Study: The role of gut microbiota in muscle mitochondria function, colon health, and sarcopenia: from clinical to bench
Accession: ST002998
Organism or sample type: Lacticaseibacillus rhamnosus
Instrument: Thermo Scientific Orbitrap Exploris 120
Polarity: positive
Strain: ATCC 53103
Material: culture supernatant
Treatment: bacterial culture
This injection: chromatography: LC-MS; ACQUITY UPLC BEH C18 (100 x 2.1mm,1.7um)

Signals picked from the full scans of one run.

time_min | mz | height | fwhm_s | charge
2.82 | 274.1 | 1.1e6 | 4 | -
2.82 | 752.4 | 9.8e5 | 8 | -
2.82 | 723.1 | 8.5e5 | 8 | 1
2.82 | 723.4 | 8.5e5 | 9 | -
2.82 | 695.4 | 8.1e5 | 5 | -
2.82 | 738.9 | 7.9e5 | 7 | -
2.82 | 710.4 | 6.7e5 | 5 | -
2.82 | 1100.2 | 6.7e5 | 4 | -
2.82 | 1122.2 | 6.7e5 | 3 | -
2.82 | 1078.1 | 6.3e5 | 3 | 1
2.82 | 1121.7 | 6.1e5 | 3 | 1
2.82 | 568.3 | 6.0e5 | 4 | -
2.82 | 450.3 | 5.9e5 | 4 | -
2.82 | 472.3 | 5.2e5 | 4 | -
2.83 | 130.1 | 5.3e6 | 8 | 1
2.83 | 768.8 | 4.1e6 | 4 | -
2.83 | 768.5 | 3.5e6 | 4 | 1
2.83 | 769.1 | 2.7e6 | 3 | -
2.83 | 767.5 | 1.6e6 | 5 | -
2.83 | 781.8 | 1.3e6 | 5 | 1
2.83 | 112.1 | 1.3e6 | 9 | -
2.83 | 752.8 | 1.3e6 | 5 | -
2.83 | 194.2 | 1.1e6 | 5 | -
2.83 | 767.8 | 1.1e6 | 5 | -
2.83 | 574.3 | 1.0e6 | 5 | 1
2.83 | 737.8 | 1.0e6 | 8 | -
2.83 | 203.1 | 1.0e6 | 4 | -
2.83 | 738.1 | 9.7e5 | 9 | -
2.83 | 618.3 | 9.3e5 | 5 | 1
2.83 | 662.4 | 9.0e5 | 4 | 1
2.83 | 486.3 | 8.8e5 | 4 | 1
2.83 | 690.3 | 8.5e5 | 4 | -
2.83 | 275.1 | 8.3e5 | 3 | -
2.83 | 753.1 | 7.9e5 | 5 | -
2.83 | 711.4 | 7.3e5 | 4 | 1
2.83 | 706.4 | 6.1e5 | 7 | 1
2.83 | 1143.7 | 5.7e5 | 3 | 1
2.83 | 1144.2 | 5.5e5 | 3 | 1
2.83 | 125.1 | 5.3e5 | 4 | -
2.83 | 442.2 | 5.2e5 | 7 | -
2.83 | 321.2 | 5.1e5 | 4 | -
2.84 | 279.1 | 5.5e6 | 3 | 1
2.84 | 783.5 | 4.9e6 | 3 | 1
2.84 | 798.2 | 4.7e6 | 4 | 1
2.84 | 783.1 | 3.9e6 | 3 | 1
2.84 | 797.8 | 3.8e6 | 4 | 1
2.84 | 783.8 | 3.1e6 | 3 | -
2.84 | 813.2 | 3.0e6 | 3 | -
2.84 | 798.5 | 3.0e6 | 4 | -
2.84 | 796.8 | 1.5e6 | 5 | -
2.84 | 811.5 | 1.5e6 | 5 | -
2.84 | 782.1 | 1.4e6 | 6 | 1
2.84 | 70.1 | 1.4e6 | 9 | -
2.84 | 796.5 | 1.3e6 | 4 | 1
2.84 | 767.1 | 1.2e6 | 3 | -
2.84 | 811.8 | 1.1e6 | 4 | -
2.84 | 797.1 | 1.0e6 | 5 | -
2.84 | 288.1 | 7.6e5 | 4 | -
2.84 | 184.1 | 5.7e5 | 3 | -
2.84 | 283.1 | 5.1e5 | 4 | -
2.85 | 266.1 | 7.5e6 | 3 | 1
2.85 | 812.8 | 4.6e6 | 3 | 1
2.85 | 827.5 | 4.5e6 | 4 | 1
2.85 | 812.5 | 4.2e6 | 3 | 1
2.85 | 827.2 | 3.9e6 | 3 | 1
2.85 | 827.8 | 3.1e6 | 3 | -
2.85 | 841.8 | 2.8e6 | 3 | 1
2.85 | 842.5 | 2.5e6 | 3 | -
2.85 | 826.2 | 1.2e6 | 5 | 1
2.85 | 840.8 | 1.2e6 | 5 | -
2.85 | 811.1 | 1.0e6 | 5 | 1
2.85 | 825.8 | 9.9e5 | 7 | 1
2.85 | 840.5 | 8.3e5 | 6 | -
2.85 | 72.5 | 7.6e5 | 3 | -
2.85 | 841.2 | 6.8e5 | 7 | -
2.85 | 855.2 | 6.7e5 | 7 | -
2.85 | 855.8 | 6.6e5 | 5 | -
2.85 | 223.1 | 6.6e5 | 3 | 1
2.85 | 74.9 | 5.8e5 | 3 | -
2.85 | 198.2 | 5.2e5 | 3 | -
2.86 | 842.2 | 3.6e6 | 3 | 1
2.86 | 162.1 | 3.6e6 | 3 | -
2.86 | 391.2 | 3.4e6 | 4 | 1
2.86 | 150.1 | 2.9e6 | 3 | 1
2.86 | 856.9 | 2.5e6 | 3 | 1
2.86 | 856.5 | 2.2e6 | 3 | 1
2.86 | 871.2 | 2.0e6 | 3 | 1
2.86 | 857.2 | 1.8e6 | 3 | -
2.86 | 218.1 | 1.7e6 | 3 | -
2.86 | 285.1 | 1.4e6 | 4 | -
2.86 | 324.1 | 9.7e5 | 4 | -
2.86 | 855.5 | 9.0e5 | 6 | -
2.86 | 202.1 | 7.3e5 | 6 | -
2.86 | 307.0 | 6.5e5 | 3 | -
2.86 | 208.2 | 5.6e5 | 5 | -
2.86 | 526.3 | 5.5e5 | 3 | -
2.86 | 646.9 | 5.0e5 | 3 | -
2.88 | 871.5 | 2.4e6 | 4 | 1
2.88 | 886.2 | 1.7e6 | 3 | -
2.88 | 871.9 | 1.5e6 | 3 | -
2.88 | 197.1 | 1.4e6 | 3 | -
2.88 | 885.9 | 1.3e6 | 4 | 1
2.88 | 886.5 | 1.0e6 | 4 | -
2.88 | 669.2 | 7.6e5 | 3 | -
2.88 | 680.4 | 6.4e5 | 3 | -
2.88 | 870.2 | 6.2e5 | 5 | -
2.88 | 330.2 | 6.2e5 | 3 | -
2.88 | 173.1 | 6.1e5 | 3 | -
2.88 | 668.9 | 6.0e5 | 3 | -
2.88 | 915.2 | 5.7e5 | 2 | -
2.88 | 658.2 | 5.5e5 | 3 | -
2.88 | 669.4 | 5.3e5 | 3 | -
2.88 | 658.4 | 4.9e5 | 4 | -
2.89 | 289.1 | 5.5e6 | 5 | -
2.89 | 138.1 | 4.8e6 | 3 | -
2.89 | 427.2 | 2.3e6 | 3 | -
2.89 | 900.9 | 1.2e6 | 3 | -
2.89 | 428.2 | 1.2e6 | 3 | -
2.89 | 901.2 | 9.4e5 | 3 | -
2.89 | 680.2 | 8.4e5 | 3 | -
2.89 | 900.5 | 8.4e5 | 4 | 1
2.89 | 915.6 | 8.2e5 | 4 | -
2.89 | 441.2 | 7.6e5 | 2 | -
2.89 | 691.3 | 6.3e5 | 6 | -
2.89 | 915.9 | 6.0e5 | 3 | -
2.89 | 690.9 | 5.8e5 | 2 | 1
2.89 | 679.9 | 5.7e5 | 2 | -
2.89 | 916.2 | 5.6e5 | 2 | -
2.89 | 884.9 | 5.5e5 | 5 | -
2.89 | 701.9 | 5.3e5 | 3 | -
2.89 | 702.2 | 5.2e5 | 3 | -
2.90 | 139.1 | 5.3e6 | 3 | -
2.90 | 305.1 | 4.9e6 | 3 | 1
2.90 | 271.2 | 2.6e6 | 4 | -
2.90 | 204.0 | 7.5e5 | 6 | -
2.90 | 421.3 | 7.0e5 | 3 | -
2.90 | 930.2 | 5.0e5 | 3 | -
2.91 | 311.1 | 5.1e6 | 4 | -
2.91 | 233.2 | 1.6e6 | 3 | 1
2.91 | 187.1 | 1.2e6 | 3 | -
2.91 | 327.1 | 7.8e5 | 4 | -
2.92 | 315.2 | 6.3e6 | 3 | -
2.92 | 116.1 | 4.6e6 | 3 | -
2.92 | 287.2 | 4.4e6 | 4 | -
2.92 | 349.2 | 4.0e6 | 3 | 1
2.92 | 225.1 | 1.7e6 | 3 | -
2.92 | 189.1 | 1.5e6 | 5 | 1
2.92 | 1100.6 | 1.3e6 | 3 | 1
2.92 | 425.2 | 1.1e6 | 3 | -
2.92 | 1122.6 | 9.0e5 | 3 | 1
2.92 | 195.1 | 8.9e5 | 6 | -
2.92 | 452.2 | 7.4e5 | 3 | -
2.92 | 354.2 | 7.1e5 | 7 | -
2.92 | 430.3 | 5.2e5 | 3 | -
2.92 | 335.2 | 4.8e5 | 3 | -
2.93 | 277.1 | 2.7e6 | 3 | 1
2.93 | 211.1 | 2.5e6 | 3 | -
2.93 | 329.2 | 2.2e6 | 3 | -
2.93 | 330.2 | 1.9e6 | 5 | -
2.93 | 561.8 | 1.4e6 | 3 | 1
2.93 | 565.3 | 9.4e5 | 3 | 1
2.93 | 236.1 | 5.3e5 | 4 | -
2.93 | 572.8 | 5.0e5 | 3 | -
2.94 | 395.2 | 7.7e6 | 2 | 1
2.94 | 255.1 | 4.6e6 | 3 | -
2.94 | 470.3 | 3.5e6 | 4 | 1
2.94 | 403.2 | 2.9e6 | 3 | 1
2.94 | 147.1 | 2.6e6 | 8 | -
2.94 | 282.1 | 2.2e6 | 3 | -
2.94 | 224.1 | 1.4e6 | 3 | -
2.94 | 385.2 | 1.2e6 | 8 | 1
2.94 | 562.3 | 1.2e6 | 3 | 1
2.94 | 543.3 | 9.3e5 | 3 | 1
2.94 | 192.1 | 7.3e5 | 4 | -
2.94 | 180.1 | 7.2e5 | 5 | -
2.94 | 450.2 | 7.0e5 | 5 | -
2.94 | 280.1 | 6.7e5 | 3 | -
2.94 | 178.1 | 6.0e5 | 5 | -
2.94 | 240.1 | 5.5e5 | 3 | -
2.94 | 259.1 | 5.2e5 | 15 | -
2.95 | 275.1 | 7.6e6 | 3 | -
2.95 | 246.1 | 6.2e6 | 3 | -
2.95 | 320.2 | 2.6e6 | 5 | -
2.95 | 380.2 | 2.2e6 | 3 | -
2.95 | 244.1 | 1.9e6 | 7 | -
2.95 | 290.2 | 1.8e6 | 7 | -
2.95 | 188.1 | 1.6e6 | 4 | -
2.95 | 268.1 | 1.4e6 | 7 | -
2.95 | 248.1 | 1.1e6 | 9 | -
2.95 | 370.1 | 9.8e5 | 7 | -
2.95 | 210.1 | 9.4e5 | 3 | -
2.95 | 295.2 | 8.8e5 | 4 | -
2.95 | 283.1 | 8.8e5 | 4 | -
2.95 | 453.1 | 7.0e5 | 4 | -
2.95 | 141.1 | 5.1e5 | 15 | -
2.96 | 365.2 | 5.9e6 | 5 | -
2.96 | 200.1 | 4.4e6 | 3 | 1
2.96 | 331.2 | 3.9e6 | 3 | 1
2.96 | 249.1 | 3.6e6 | 3 | 1
2.96 | 343.2 | 3.5e6 | 3 | 1
2.96 | 227.1 | 2.8e6 | 3 | -
2.96 | 388.0 | 2.7e6 | 3 | 1
2.96 | 435.2 | 2.0e6 | 3 | 1
2.96 | 387.5 | 2.0e6 | 3 | -
2.96 | 402.2 | 1.9e6 | 3 | -
2.96 | 676.4 | 1.7e6 | 4 | 1
2.96 | 308.1 | 1.7e6 | 4 | 1
2.96 | 661.8 | 1.6e6 | 3 | 1
2.96 | 260.1 | 1.5e6 | 5 | 1
2.96 | 205.1 | 1.5e6 | 5 | -
2.96 | 486.3 | 1.5e6 | 4 | 1
2.96 | 468.3 | 1.3e6 | 3 | 1
2.96 | 662.3 | 1.2e6 | 3 | -
2.96 | 398.0 | 9.1e5 | 3 | 1
2.96 | 218.1 | 8.4e5 | 3 | -
2.96 | 457.2 | 7.1e5 | 3 | -
2.96 | 361.2 | 7.0e5 | 7 | 1
2.96 | 88.0 | 7.0e5 | 3 | -
2.96 | 480.3 | 6.8e5 | 5 | -
2.96 | 500.1 | 6.2e5 | 3 | -
2.96 | 323.1 | 5.7e5 | 5 | -
2.96 | 265.1 | 5.7e5 | 4 | -
2.96 | 106.0 | 5.6e5 | 3 | -
2.96 | 157.1 | 4.9e5 | 6 | -
2.96 | 655.4 | 4.8e5 | 4 | -
2.97 | 387.0 | 5.7e6 | 3 | -
2.97 | 126.0 | 5.5e6 | 3 | 1
2.97 | 353.2 | 4.3e6 | 3 | -
2.97 | 472.3 | 2.1e6 | 3 | 1
2.97 | 302.2 | 1.4e6 | 5 | -
2.97 | 494.3 | 1.1e6 | 3 | 1
2.97 | 369.2 | 8.0e5 | 6 | -
2.97 | 773.1 | 6.5e5 | 3 | -
2.97 | 672.8 | 5.9e5 | 3 | -
2.97 | 550.2 | 5.5e5 | 6 | -
2.99 | 340.2 | 2.3e6 | 3 | 1
2.99 | 286.2 | 1.7e6 | 11 | -
2.99 | 376.2 | 1.1e6 | 3 | -
2.99 | 197.1 | 1.0e6 | 5 | -
2.99 | 199.1 | 6.6e5 | 7 | -
2.99 | 264.1 | 4.9e5 | 5 | -
3.00 | 284.1 | 1.6e6 | 5 | -
3.00 | 342.2 | 1.4e6 | 3 | -
3.00 | 217.1 | 1.3e6 | 5 | -
3.00 | 336.2 | 9.1e5 | 5 | -
3.00 | 223.1 | 8.7e5 | 4 | -
3.00 | 272.1 | 7.8e5 | 8 | -
3.00 | 398.2 | 6.2e5 | 5 | -
3.01 | 289.1 | 5.5e6 | 3 | -
3.01 | 169.1 | 5.2e6 | 3 | 1
3.01 | 146.1 | 5.2e6 | 4 | -
3.01 | 148.1 | 5.1e6 | 6 | -
3.01 | 298.1 | 2.7e6 | 4 | -
3.01 | 145.1 | 2.6e6 | 3 | -
3.01 | 692.3 | 2.2e6 | 4 | 1
3.01 | 387.2 | 1.8e6 | 6 | -
3.01 | 619.3 | 1.5e6 | 3 | 1
3.01 | 258.2 | 1.4e6 | 3 | -
3.01 | 347.2 | 1.0e6 | 8 | -
3.01 | 575.3 | 7.5e5 | 3 | 1
3.01 | 370.2 | 7.5e5 | 4 | -
3.01 | 464.2 | 7.3e5 | 7 | 1
3.01 | 164.1 | 6.3e5 | 3 | -
3.01 | 356.1 | 6.1e5 | 5 | -
3.01 | 714.3 | 6.0e5 | 3 | -
3.01 | 597.3 | 5.6e5 | 3 | 1
3.01 | 456.2 | 5.4e5 | 3 | -
3.01 | 753.4 | 5.3e5 | 3 | -
3.02 | 241.1 | 3.2e6 | 3 | -
3.02 | 357.2 | 2.2e6 | 3 | 1
3.02 | 316.2 | 2.1e6 | 7 | -
3.02 | 720.4 | 1.4e6 | 3 | 1
3.02 | 429.2 | 1.2e6 | 4 | -
3.02 | 253.1 | 1.1e6 | 3 | -
3.02 | 409.2 | 9.8e5 | 4 | 1
3.02 | 635.9 | 9.1e5 | 3 | -
3.02 | 263.1 | 7.5e5 | 9 | -
3.02 | 339.2 | 7.2e5 | 3 | -
3.02 | 591.8 | 7.1e5 | 5 | -
3.02 | 533.3 | 6.7e5 | 3 | 1
3.02 | 186.1 | 5.9e5 | 24 | -
3.02 | 401.2 | 4.9e5 | 7 | -
3.02 | 626.3 | 4.9e5 | 3 | -
3.03 | 183.1 | 7.6e6 | 3 | -
3.03 | 343.2 | 5.8e6 | 3 | 1
3.03 | 136.1 | 5.1e6 | 3 | -
3.03 | 377.2 | 4.6e6 | 4 | 1
3.03 | 553.3 | 4.3e6 | 6 | 1
3.03 | 294.2 | 2.5e6 | 4 | -
3.03 | 698.4 | 2.2e6 | 3 | 1
3.03 | 350.1 | 1.9e6 | 3 | -
3.03 | 657.4 | 1.8e6 | 3 | 1
3.03 | 635.4 | 1.8e6 | 4 | 1
3.03 | 123.0 | 1.7e6 | 2 | -
3.03 | 679.4 | 1.6e6 | 3 | 1
3.03 | 701.4 | 1.5e6 | 3 | 1
3.03 | 613.4 | 1.5e6 | 5 | 1
3.03 | 569.3 | 1.4e6 | 5 | 1
3.03 | 591.3 | 1.3e6 | 5 | 1
3.03 | 525.3 | 1.3e6 | 5 | -
3.03 | 476.2 | 1.2e6 | 2 | 1
3.03 | 679.9 | 1.2e6 | 4 | -
3.03 | 701.9 | 1.1e6 | 3 | -
3.03 | 657.9 | 1.1e6 | 3 | -
3.03 | 317.2 | 1.1e6 | 5 | -
3.03 | 723.9 | 1.1e6 | 3 | -
3.03 | 314.1 | 1.1e6 | 4 | -
3.03 | 745.4 | 9.8e5 | 3 | 1
3.03 | 306.2 | 8.3e5 | 3 | -
3.03 | 466.2 | 8.0e5 | 3 | -
3.03 | 613.9 | 8.0e5 | 4 | -
3.03 | 333.2 | 7.5e5 | 3 | -
3.03 | 547.3 | 7.2e5 | 5 | 1
3.03 | 569.8 | 7.0e5 | 5 | -
3.03 | 1001.5 | 6.7e5 | 3 | 1
3.03 | 454.2 | 6.2e5 | 3 | 1
3.03 | 767.4 | 6.1e5 | 3 | 1
3.03 | 603.3 | 5.7e5 | 3 | 1
3.03 | 600.3 | 5.5e5 | 3 | -
3.03 | 273.1 | 5.4e5 | 4 | -
3.03 | 303.2 | 5.2e5 | 5 | -
3.03 | 789.5 | 4.9e5 | 3 | -
3.04 | 381.2 | 4.2e6 | 3 | 1
3.04 | 371.2 | 2.4e6 | 4 | -
3.04 | 736.4 | 1.4e6 | 3 | -
3.04 | 723.4 | 1.2e6 | 3 | -
3.04 | 195.1 | 1.2e6 | 3 | -
3.04 | 425.2 | 1.0e6 | 3 | -
3.04 | 745.9 | 8.7e5 | 3 | -
3.04 | 307.1 | 8.3e5 | 3 | -
3.04 | 492.2 | 8.3e5 | 4 | 1
3.04 | 228.2 | 5.8e5 | 3 | -
3.05 | 245.1 | 2.9e6 | 3 | -
3.05 | 219.0 | 2.0e6 | 3 | -
3.05 | 144.1 | 6.1e5 | 2 | -
3.05 | 419.1 | 5.4e5 | 3 | -
3.05 | 656.3 | 5.2e5 | 3 | -
3.06 | 206.0 | 5.8e6 | 4 | -
3.06 | 540.0 | 1.1e6 | 3 | -
3.06 | 267.1 | 7.2e5 | 3 | -
3.06 | 722.3 | 5.4e5 | 3 | -
3.06 | 766.4 | 5.3e5 | 3 | -
3.06 | 128.1 | 5.1e5 | 13 | -
3.06 | 678.3 | 4.9e5 | 3 | -
3.07 | 401.9 | 1.2e6 | 3 | -
3.07 | 156.0 | 1.1e6 | 3 | -
3.07 | 303.9 | 1.0e6 | 2 | -
3.07 | 208.0 | 8.8e5 | 5 | -
3.07 | 741.3 | 5.8e5 | 6 | 1
3.07 | 763.3 | 5.2e5 | 4 | 1
3.08 | 257.0 | 2.5e6 | 3 | -
3.08 | 719.3 | 6.9e5 | 3 | -
3.08 | 149.0 | 6.2e5 | 5 | -
3.08 | 499.9 | 5.8e5 | 3 | -
3.08 | 785.3 | 5.6e5 | 4 | 1
3.08 | 440.2 | 5.0e5 | 3 | -
3.10 | 724.8 | 7.5e6 | 4 | 1
3.10 | 432.9 | 6.3e6 | 4 | -
3.10 | 166.9 | 4.6e6 | 5 | -
3.10 | 822.8 | 4.2e6 | 4 | 1
3.10 | 824.8 | 2.7e6 | 4 | 1
3.10 | 362.9 | 1.6e6 | 4 | -
3.10 | 251.0 | 1.5e6 | 3 | -
3.10 | 349.0 | 8.7e5 | 4 | -
3.10 | 434.9 | 8.3e5 | 4 | -
3.10 | 316.9 | 6.6e5 | 5 | -
3.10 | 460.9 | 5.6e5 | 4 | -
3.10 | 656.8 | 5.5e5 | 4 | -
3.10 | 558.8 | 5.4e5 | 5 | -
3.11 | 922.8 | 1.5e6 | 3 | 1
3.11 | 238.9 | 8.0e5 | 4 | -
3.11 | 1020.7 | 6.9e5 | 3 | -
3.12 | 485.9 | 6.8e6 | 3 | 1
3.12 | 290.0 | 6.4e6 | 3 | -
3.12 | 683.9 | 4.7e6 | 3 | 1
3.12 | 726.8 | 4.6e6 | 4 | 1
3.12 | 585.9 | 3.8e6 | 3 | 1
3.12 | 779.8 | 3.6e6 | 3 | 1
3.12 | 666.8 | 2.3e6 | 5 | 1
3.12 | 487.9 | 2.3e6 | 3 | 1
3.12 | 781.8 | 2.3e6 | 3 | 1
3.12 | 920.8 | 2.1e6 | 4 | 1
3.12 | 336.9 | 2.1e6 | 4 | -
3.12 | 764.7 | 2.0e6 | 4 | 1
3.12 | 736.9 | 2.0e6 | 3 | 1
3.12 | 877.8 | 1.9e6 | 3 | 1
3.12 | 638.9 | 1.5e6 | 2 | 1
3.12 | 879.8 | 1.4e6 | 3 | -
3.12 | 668.8 | 1.4e6 | 4 | 1
3.12 | 443.0 | 1.3e6 | 3 | 1
3.12 | 292.0 | 1.3e6 | 5 | -
3.12 | 766.7 | 1.3e6 | 4 | -
3.12 | 862.7 | 1.2e6 | 4 | 1
3.12 | 541.0 | 1.2e6 | 3 | 1
3.12 | 1018.7 | 1.0e6 | 3 | 1
3.12 | 345.0 | 9.8e5 | 3 | -
3.12 | 975.8 | 8.9e5 | 3 | -
3.12 | 864.7 | 8.9e5 | 3 | 1
3.12 | 738.9 | 8.5e5 | 3 | -
3.12 | 721.8 | 8.2e5 | 3 | -
